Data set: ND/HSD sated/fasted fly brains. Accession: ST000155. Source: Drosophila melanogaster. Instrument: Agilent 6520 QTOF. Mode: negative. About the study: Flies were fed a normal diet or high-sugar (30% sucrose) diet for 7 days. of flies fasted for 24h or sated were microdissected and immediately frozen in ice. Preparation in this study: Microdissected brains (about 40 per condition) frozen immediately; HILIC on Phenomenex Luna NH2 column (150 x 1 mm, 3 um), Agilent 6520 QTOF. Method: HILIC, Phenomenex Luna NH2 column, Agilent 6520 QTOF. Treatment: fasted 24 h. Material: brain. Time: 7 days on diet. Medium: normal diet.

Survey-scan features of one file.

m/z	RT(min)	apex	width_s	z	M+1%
286.911	5.93	1.1e3	32	-	-
176.928	5.93	9.2e2	54	-	-
247.045	5.94	1.6e3	59	-	-
239.075	5.94	1.2e3	43	-	-
363.090	5.94	1.0e3	49	-	-
807.989	5.94	7.8e2	23	-	-
288.907	5.94	7.3e2	8	-	-
116.071	5.96	1.4e3	31	-	-
267.222	5.96	1.2e3	7	-	-
121.030	5.96	7.4e2	14	-	-
174.955	5.98	1.4e3	78	-	-
345.173	5.98	1.3e3	14	-	-
240.203	5.98	1.0e3	5	-	-
115.075	5.98	8.3e2	28	-	-
177.038	5.98	7.5e2	11	-	-
230.210	5.99	8.7e2	5	-	-
781.482	5.99	8.1e2	24	-	-
212.072	5.99	6.8e2	12	-	-
208.934	6.01	2.0e3	52	-	-
194.937	6.01	1.5e3	55	-	-
226.188	6.03	1.7e3	40	-	-
292.888	6.03	9.0e2	18	-	-
253.021	6.03	6.9e2	36	-	-
739.509	6.03	6.4e2	49	-	-
247.047	6.04	1.9e3	48	-	-
156.947	6.04	1.0e3	65	-	-
114.925	6.04	7.8e2	9	-	-
285.049	6.04	7.5e2	8	-	-
186.973	6.04	7.3e2	28	-	-
134.974	6.04	6.5e2	32	-	-
215.033	6.06	1.1e3	28	-	-
715.507	6.06	8.5e2	13	-	-
378.089	6.08	1.1e3	53	-	-
730.567	6.08	8.8e2	117	-	-
809.517	6.11	8.0e2	7	-	-
349.207	6.11	7.8e2	6	-	-
779.470	6.13	1.8e3	29	-	-
254.960	6.16	6.8e2	23	-	-
233.044	6.18	1.1e3	23	-	-
780.475	6.19	8.7e2	27	-	-
120.036	6.21	8.4e2	5	-	-
715.514	6.21	8.2e2	77	-	-
98.951	6.23	1.1e3	8	-	-
258.920	6.24	1.8e3	66	-	-
509.287	6.26	1.1e3	33	1	22
687.543	6.28	1.2e3	90	-	-
225.073	6.29	6.6e2	8	-	-
361.008	6.29	6.5e2	34	-	-
483.277	6.34	8.1e2	10	-	-
717.529	6.36	7.9e2	47	-	-
208.069	6.38	1.6e3	84	-	-
270.880	6.38	1.2e3	178	-	-
214.189	6.38	7.4e2	33	-	-
286.910	6.38	7.2e2	13	-	-
622.097	6.38	6.8e2	17	-	-
282.083	6.39	1.2e3	45	-	-
744.550	6.39	1.1e3	93	1	51
958.973	6.39	1.1e3	297	-	-
176.983	6.39	8.7e2	59	-	-
115.068	6.39	8.7e2	11	-	-
779.473	6.39	8.3e2	5	-	-
507.271	6.41	1.5e3	33	-	-
215.033	6.41	1.0e3	10	-	-
134.971	6.41	7.7e2	21	-	-
269.220	6.41	6.5e2	6	-	-
233.045	6.43	8.5e2	13	-	-
285.046	6.43	8.1e2	12	-	-
215.037	6.43	7.7e2	9	-	-
249.031	6.44	9.0e2	8	-	-
280.260	6.44	8.4e2	20	-	-
997.014	6.46	1.6e3	193	-	-
325.187	6.46	8.4e2	9	-	-
337.898	6.46	6.9e2	47	-	-
807.990	6.48	6.5e2	21	-	-
688.544	6.51	7.1e2	66	-	-
135.971	6.51	6.8e2	17	-	-
173.955	6.53	1.4e3	23	-	-
177.041	6.54	7.7e2	25	-	-
209.069	6.56	7.3e2	16	-	-
116.962	6.58	2.0e3	273	-	-
155.946	6.58	1.1e3	125	-	-
483.271	6.59	7.9e2	33	-	-
138.018	6.59	6.5e2	40	-	-
335.903	6.59	6.4e2	28	-	-
193.054	6.61	1.3e3	21	-	-
115.069	6.61	1.1e3	26	-	-
344.262	6.61	8.9e2	40	-	-
247.042	6.63	1.5e3	9	-	-
299.258	6.63	8.3e2	13	-	-
659.510	6.66	6.6e2	48	-	-
727.546	6.68	1.1e3	102	-	-
363.088	6.68	7.8e2	18	-	-
378.089	6.71	8.3e2	48	-	-
285.045	6.74	1.1e3	20	-	-
120.038	6.74	9.9e2	32	-	-
1042.040	6.74	9.8e2	26	-	-
292.890	6.76	8.1e2	23	-	-
194.937	6.78	1.5e3	15	-	-
156.948	6.79	7.7e2	7	-	-
254.906	6.79	6.8e2	39	-	-
